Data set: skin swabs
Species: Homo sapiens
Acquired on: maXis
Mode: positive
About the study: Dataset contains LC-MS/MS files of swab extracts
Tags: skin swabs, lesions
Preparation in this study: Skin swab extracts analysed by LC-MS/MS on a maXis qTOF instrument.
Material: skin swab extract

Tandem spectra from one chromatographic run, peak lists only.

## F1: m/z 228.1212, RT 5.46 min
strong (>30%): 228.1180
medium (5-30%): 95.0814 163.9346 165.9800 182.0922 209.0827
weak (<5%): 209.1780

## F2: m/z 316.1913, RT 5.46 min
strong (>30%): 271.2017 149.0561 301.2126 296.2491 125.0924 253.1848 270.1070 177.1241 181.1034 299.1887 286.1837 163.1057 124.9878 289.2157 99.0449 314.1287 281.2393 150.0658 109.1000
medium (5-30%): 229.1591 288.1412 298.2150 312.0000 272.7998 241.2124

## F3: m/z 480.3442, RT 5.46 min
strong (>30%): 480.3422 361.2506
medium (5-30%): 325.2689 226.2177 444.3583 326.2657 133.0861 362.2512 343.1269 339.2072 465.3607 436.1351 367.2309 111.0803 373.1201 478.6910 340.1938 175.1351 222.9641 327.2149 277.1412 464.3487 478.3264 228.1316 363.2310 357.1745 361.1931 372.0946

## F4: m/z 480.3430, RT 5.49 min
strong (>30%): 306.2778 480.3390 361.2539
medium (5-30%): 307.2796 363.2491 267.1627 179.1782 290.1890 326.2777 355.1877 117.0529 191.1232 314.6638 325.0527 237.0704 379.9544 441.1924 452.0035 477.2854 189.1593 265.9560 332.0037 228.1185 325.2733 197.1861 297.0041 253.1835 444.3526

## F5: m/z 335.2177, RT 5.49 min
strong (>30%): 289.2177 91.0317 299.2027 253.1953 241.1962 223.1449 187.0277 153.0907 213.1575 316.1904 109.0981 249.1609 135.1014 281.2384 194.1216 107.0840 255.2070 162.1267 291.2202 253.2363 333.1983 159.1108 209.1346 301.2109 233.1834 295.1316 303.2248 315.0895

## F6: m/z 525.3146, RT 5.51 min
strong (>30%): 525.3203 492.2438 131.0829
medium (5-30%): 404.1990 509.3502 187.1455 255.1747 464.2775 209.1897 254.2359 237.1617 222.1307 197.1891 350.2153 448.2916 339.2261 382.1883 522.3184 407.2789 485.0289 523.2900 395.2613 523.3872 482.3046 161.1169 463.2878 224.0321 464.1466

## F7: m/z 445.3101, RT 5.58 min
strong (>30%): 445.3116
medium (5-30%): 443.3198 363.1500 201.1629 129.0533 398.3277 357.2256 425.0800 301.2004 204.1782 349.2946 443.2794 247.2155 391.1632 149.1015 319.0603 411.2476 381.1542 427.2814 437.2328 191.1821 424.2428 324.3332 442.3132 195.1196 411.3107 371.2245 379.1805

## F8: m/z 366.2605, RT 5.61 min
strong (>30%): 366.2601
medium (5-30%): 267.2231 158.0742 348.2444 181.0815 319.1230 350.2728 345.2182 284.2247 171.1229 346.2438 302.9604 223.1623 331.2476 364.2866 323.1914 185.0527 336.0338 85.0986 239.1496 281.2526 255.1788 343.1598 159.1127 286.2203 346.3104 323.2466 325.9886

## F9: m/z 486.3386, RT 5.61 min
strong (>30%): 486.3403
medium (5-30%): 484.3795 405.3261 406.3175 369.1378
weak (<5%): 460.7564 277.1047 118.0929 483.3313 81.0687 467.3433 274.0859 251.0744 173.0789 469.3253 302.0050 448.1686 283.2656 231.1409 95.0840 329.1669 387.1405 216.8895 248.1982 256.1036 453.3348 201.0922 476.8269

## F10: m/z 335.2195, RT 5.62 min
strong (>30%): 335.2167 271.2005 287.1931 259.1783 137.0972 149.0587
medium (5-30%): 119.0844 319.2102 290.2358 157.0995 213.1612 171.1123 212.1549 301.2549 241.1924 243.2074 252.1828 253.1959 333.2103 187.1472 192.1448 183.1340 150.1331 299.2718 289.2086 109.0967 199.1456 256.1696

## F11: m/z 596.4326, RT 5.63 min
strong (>30%): 596.4412 402.3216 446.3491
medium (5-30%): 133.0817 447.3466 101.0634 111.1126 490.3878 177.1093 302.0737 438.2885 105.0830 323.2513 403.3216 123.0805 471.3400 357.2156 375.3225 358.2997 211.1423 339.6973 194.1121 515.3520 403.3663 552.4151 261.1357 420.1085 174.1144

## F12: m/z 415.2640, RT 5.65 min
strong (>30%): 415.2635
medium (5-30%): 290.0658 151.0940 311.7306 380.2298 101.0933 320.2979 332.1042 319.2822 266.1424 389.1630 284.2180 133.0893 349.1200 195.1171 129.0576 365.1519 399.2701 131.1059 357.1447 187.1058 221.1874 322.1930 397.2571 349.2512 131.9675 357.2577 355.2568

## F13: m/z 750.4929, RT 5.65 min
strong (>30%): 750.4968
medium (5-30%): 439.2893 89.0607 297.2408 298.2296 680.8900 347.2065 377.1842 399.1750 437.1986 415.2054 420.2100 590.8104 123.1133 127.1554 396.2726 305.1978 692.3759 561.2773 321.2292 624.3226 642.3774 428.1366 369.1716 401.1740 629.4379 256.1240 370.1973

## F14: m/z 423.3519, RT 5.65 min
strong (>30%): 341.2693 320.2988 342.2609 346.1839 219.1217
medium (5-30%): 254.0808 195.1268 209.0131 117.0863 315.2716 343.2686 398.1406 421.2213 341.3054 321.2965 314.2394 143.0702 421.1428 421.2807 378.2029 382.3207 191.1402 239.1589 133.0819 320.0866 405.1386 320.2261

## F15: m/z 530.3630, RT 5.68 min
strong (>30%): 530.3678
medium (5-30%): 528.4096 189.1495 343.2564 103.0753 222.1433 353.2234 269.1913 133.0826 163.1085 195.1350 314.2750 313.1008 450.3848 191.1250 487.8538 227.0036 255.1520 371.2691 511.3719 414.2645 382.2122 196.0839 515.3336 512.3868 514.2917 240.2028 419.3200

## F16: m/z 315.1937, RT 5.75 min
strong (>30%): 313.1883 294.6927 271.1675 188.1441 295.2507 299.2039 97.0977 253.1910 91.0556 251.1824 255.1689 193.1020 255.0861 187.1104 199.1089 223.2377 185.0880 163.0610 189.1286 239.1387 278.2185 199.1452 271.2122 223.0479 279.2317 186.0982
medium (5-30%): 208.2130 280.1737

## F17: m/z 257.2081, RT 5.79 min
strong (>30%): 257.2104 220.2092 197.1866
medium (5-30%): 173.1266 183.1733 198.1271 201.1911 159.1150 239.1903 240.1950 88.0715 229.1919

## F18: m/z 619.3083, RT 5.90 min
strong (>30%): 619.3102
medium (5-30%): 499.3605
weak (<5%): 297.1994 540.4362 177.1089 133.0848 617.3651 540.0120 539.4144 161.1132 265.1029 301.2147 475.9898 289.1843 331.9447 500.3769 343.2119 617.7141 452.1910 269.0016 541.4464 496.4146 175.0350 408.1725 268.9199 427.3061 147.0665 257.1877

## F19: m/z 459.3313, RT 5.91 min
strong (>30%): 459.3293
medium (5-30%): 363.3126 457.2184 195.1223 364.3156 311.2003 261.0998 377.3256 133.0857 240.2273 103.0424 259.0952 449.7956 84.0445 189.0407 381.3351 233.0730 102.0683 135.0776 299.1991 456.3115 231.1671 233.1863 267.1706 273.1812
weak (<5%): 85.0967 421.3075 111.0426

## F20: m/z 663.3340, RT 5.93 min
strong (>30%): 663.3337
medium (5-30%): 543.3847 341.2061 343.2091 342.2084 319.2245
weak (<5%): 660.4826 563.3979 661.4863 320.2259 583.4407 540.4388 661.4021 382.2279 541.4598 564.4106 312.2595 239.0831 584.4699 661.4453 324.2049 133.0872 219.1193 499.3538 175.1438 584.4283 544.4038 189.1597

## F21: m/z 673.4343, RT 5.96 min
strong (>30%): 319.2254 240.2304
medium (5-30%): 654.4814 320.2279 241.2312 655.4868

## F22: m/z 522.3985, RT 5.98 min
strong (>30%): 240.2305 522.4009
medium (5-30%): 241.2339 478.3732 479.3831
weak (<5%): 212.2323

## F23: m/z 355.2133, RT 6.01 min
strong (>30%): 107.0679
medium (5-30%): 187.0249 275.2556
weak (<5%): 220.2121

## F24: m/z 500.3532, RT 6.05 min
strong (>30%): 500.3553 421.3505
medium (5-30%): 422.3499 422.3903
weak (<5%): 133.0841 239.1445 89.0564 377.3293 315.2881 423.3907 107.0329 341.2831 423.3568 177.1073 241.1469

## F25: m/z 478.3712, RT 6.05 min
strong (>30%): 399.3066
medium (5-30%): 240.2305 400.3116 478.3736 437.1833 341.2683
weak (<5%): 421.2209

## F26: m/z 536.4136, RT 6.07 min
strong (>30%): 254.2460
medium (5-30%): 536.4163 399.3116 255.2482
weak (<5%): 492.3810 495.2251

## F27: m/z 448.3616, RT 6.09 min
strong (>30%): 254.2452
medium (5-30%): 255.2487 448.3591

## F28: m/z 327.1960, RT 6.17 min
strong (>30%): 327.1932 91.0508
medium (5-30%): 285.1546 285.2747 119.0857 85.0981 185.0297 231.0698 107.0442 286.6873 286.2770 127.0819 227.2191 267.8970 309.2021 242.2409 241.1233 325.1717 325.2628

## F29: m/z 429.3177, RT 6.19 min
strong (>30%): 429.3175
medium (5-30%): 315.1748 333.2911 85.0972 427.3136 103.0548 347.3176 348.2704
weak (<5%): 255.2098 403.1991 271.1566 215.1441 327.2487 165.0847 287.1710 366.2841 316.1758 427.3803 334.3004 151.0944 215.1741 172.9767 227.1968 208.1805 371.1559 318.2539 326.2590 187.1432

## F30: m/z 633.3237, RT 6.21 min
strong (>30%): 633.3242
medium (5-30%): 513.3761 553.4344
weak (<5%): 554.4388 365.1331 514.3770 371.2294 429.3184 429.2683 303.2219 582.3293 177.1101 317.2086 127.1504 591.4284 361.2411 555.4270 505.1673 133.0858 390.2825 295.1779 130.1590 309.1643 587.3629 244.0091 315.2916 507.2770 615.3852

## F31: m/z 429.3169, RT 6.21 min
strong (>30%): 429.3184
medium (5-30%): 227.2003 89.0562
weak (<5%): 85.0977 347.3111 289.1670 240.2301 195.0427 213.9763 427.2656 336.1315 355.6805 348.3243 97.0604 408.1421 151.0912 350.3281 339.2706 427.3152 178.1171 332.2201 322.0410 427.3993

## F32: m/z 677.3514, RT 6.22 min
strong (>30%): 677.3522
medium (5-30%): 557.3983
weak (<5%): 597.4537 576.4250 577.4254 558.4046 575.4202 287.1428 598.4664 674.5045 653.3496 298.1576 578.4216 175.0613 118.0882 326.3475 554.4662 125.1329 513.3738 594.3668 659.4223 117.0900 178.1131 662.3696 161.1142 570.6564 415.2557 451.1911

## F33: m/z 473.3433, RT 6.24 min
strong (>30%): 473.3421
medium (5-30%): 227.1984 377.3263
weak (<5%): 471.3240 235.1630 451.2220 228.2032 470.3322 199.1181 195.1202 394.3343 345.3148 456.4097 461.7662 416.0368 453.3500 280.6961 261.2036 205.1196 89.0570 113.1267 205.1900 221.1528 454.4206 378.3373 429.3227 127.1458 438.3598

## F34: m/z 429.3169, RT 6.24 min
strong (>30%): 429.3167
medium (5-30%): 227.1990 89.0572 347.3178 427.3867 85.0642 246.2326 367.1905 259.2540 228.1961 316.1878 329.1996 375.1521 159.1123 162.1400 249.0408
weak (<5%): 121.0657 354.1804 370.7079 151.1297 401.1403 372.1436 95.0756 115.0742 368.3060 189.1608 329.2666 334.3071

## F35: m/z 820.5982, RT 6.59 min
strong (>30%): 820.5927
medium (5-30%): 133.0854 177.1110 721.4971 481.3593
weak (<5%): 175.0968 649.4309 760.5340 325.2462 170.1974 190.1616 501.2493 725.4165 191.0984 803.5784 219.1187 755.4208 169.1760 265.1623 87.0478 723.5143 759.5519 405.1219 642.4269 169.1916 758.3200 482.3715 722.5235

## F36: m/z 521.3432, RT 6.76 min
strong (>30%): 521.3428
medium (5-30%): 519.3575 361.2082 223.1278
weak (<5%): 499.1748 381.1929 186.1107 481.3529 333.1453 176.0986 273.2449 479.2538 501.2625 454.2538 478.3854 175.0935 259.1109 215.0754 173.0880 158.1114 199.0938 443.3273 256.1786 89.0554 341.1745 260.0980 197.1154 213.1111

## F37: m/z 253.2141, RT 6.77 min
strong (>30%): 235.2001 217.1894 179.1497
medium (5-30%): 253.2144 163.1275 193.1895 96.0912 153.1582 180.1298 218.1920 107.0845 137.0937 155.1446 153.1245 98.1006 169.1184 109.0999 97.1053 111.1111 197.1473 196.1338 99.0776 135.1121 121.0863 145.1202

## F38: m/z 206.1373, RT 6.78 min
strong (>30%): 206.1335
medium (5-30%): 102.0496 95.0844 189.1319 188.1231 104.0781 176.9735
weak (<5%): 163.1033

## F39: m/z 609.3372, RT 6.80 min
strong (>30%): 609.3372 607.3269
medium (5-30%): 531.3894 351.2440 607.4100 563.3617 161.1160 606.4426
weak (<5%): 375.3099 532.4607 221.2293 243.2431 177.1085 467.3342 291.2281 495.2649 527.4348 329.2464 235.1575 548.7930 132.1089 293.1985 606.4083 95.0822 406.3455 509.2801 203.1698 261.1349

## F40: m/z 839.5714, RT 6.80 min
strong (>30%): 839.5690
medium (5-30%): 837.5554
weak (<5%): 835.6206 836.6201 355.2267 513.3926 721.3670 836.5614 205.1455 309.1662 133.1055 836.6996 222.1397 837.6233 405.2439 427.1980 417.0164 515.3764 635.7679 135.1235 89.0653 468.1884 395.2789 722.3512 759.3652 125.1028 279.2083 760.3776

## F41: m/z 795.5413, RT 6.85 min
strong (>30%): 795.5441
medium (5-30%): 793.5106 793.5585 321.2495 425.2170 495.1188 714.7527 389.2797 792.5360 187.0265 192.0299 792.5841 509.1238 194.1134 131.0665 101.0464 497.3554 391.2623
weak (<5%): 426.2362 603.4009 87.0430 89.0562 411.2525 679.4738 737.6130 299.2385 429.0038 397.2429

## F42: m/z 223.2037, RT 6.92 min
strong (>30%): 97.0979 163.0660 135.1163 135.9673 199.0537 189.1748
medium (5-30%): 155.9705

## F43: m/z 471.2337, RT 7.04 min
strong (>30%): 469.3094 391.3397 471.2355 195.1214
medium (5-30%): 392.3405 278.2081 177.1151 188.9385 99.1163 437.2897 202.0805 315.1757 195.1011 205.1360 191.1211 113.0533 171.0044 424.3158 381.2848 152.9391 273.2200 113.1286 215.0909 163.1077 451.3152 143.1023 327.2380 245.1463

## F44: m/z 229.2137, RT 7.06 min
strong (>30%): 229.2111
medium (5-30%): 157.1198 103.0740 89.0584 101.9319 186.9836 95.0848

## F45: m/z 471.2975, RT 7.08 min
strong (>30%): 391.3391
medium (5-30%): 392.3419 195.1213 133.0836 177.1105
weak (<5%): 469.3091

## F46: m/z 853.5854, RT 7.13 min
strong (>30%): 853.5806
medium (5-30%): 851.5596 559.2838 850.6228
weak (<5%): 851.6479 808.0289 807.9882 561.2811 553.2648 469.3244 727.9034 509.4638 721.7557 403.2359 550.2557 165.1021 603.3039 480.3119 835.5402 176.9982 398.2012 263.1408 786.3815 579.3989 527.3611 589.9073 791.5096 515.2733

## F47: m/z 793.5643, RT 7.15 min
strong (>30%): 793.5667
weak (<5%): 790.5992 559.3038 442.2345 145.1155 791.6343 791.4814 227.0910 789.6106 228.1178 449.3023 560.2907 752.1238 605.2942 311.1880 317.7985 450.1705 777.6187 387.2313 468.2811 515.2504 791.4088 237.0712 417.2657 456.3352 611.8359 117.0885 214.1654

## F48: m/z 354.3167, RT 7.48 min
strong (>30%): 354.3192 331.3011
medium (5-30%): 332.3051 101.0389 313.2899 314.2939 97.0452 99.0604 335.2885 127.0944 331.3495 147.0809 129.0701 149.0951 265.2460 123.1150 151.1436 311.2686 111.0572 339.2726 131.0824 339.1925 299.2323 332.2604 295.3105 259.2390
weak (<5%): 282.0613 247.2368

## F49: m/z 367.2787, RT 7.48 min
strong (>30%): 367.2807
medium (5-30%): 189.0037 327.2375 275.1940 101.0731 172.0371 324.3222 195.0627 325.1488 327.1765 133.0932 343.1718 186.0062 365.3262 345.1658 342.1959 365.2415 277.1511 365.2596 350.2530 219.2046 326.2302 166.0711
weak (<5%): 319.1983

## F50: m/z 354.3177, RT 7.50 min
strong (>30%): 354.3217 331.2980 332.3026 313.2947
medium (5-30%): 113.0758 334.2543 316.2370 145.0888 131.0815 295.2811 101.0409 127.0942 215.1888 187.1468 103.0570 117.0693 352.3591 267.2029 97.0808 298.2362 99.0572 263.2279
weak (<5%): 142.1174

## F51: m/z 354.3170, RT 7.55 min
strong (>30%): 354.3193 331.3018 99.0618
medium (5-30%): 332.3000 331.3492 123.1089 285.1801 111.1162 151.1117 296.2879 335.2909 337.3032 289.2460 148.0828
weak (<5%): 352.2294 331.8322
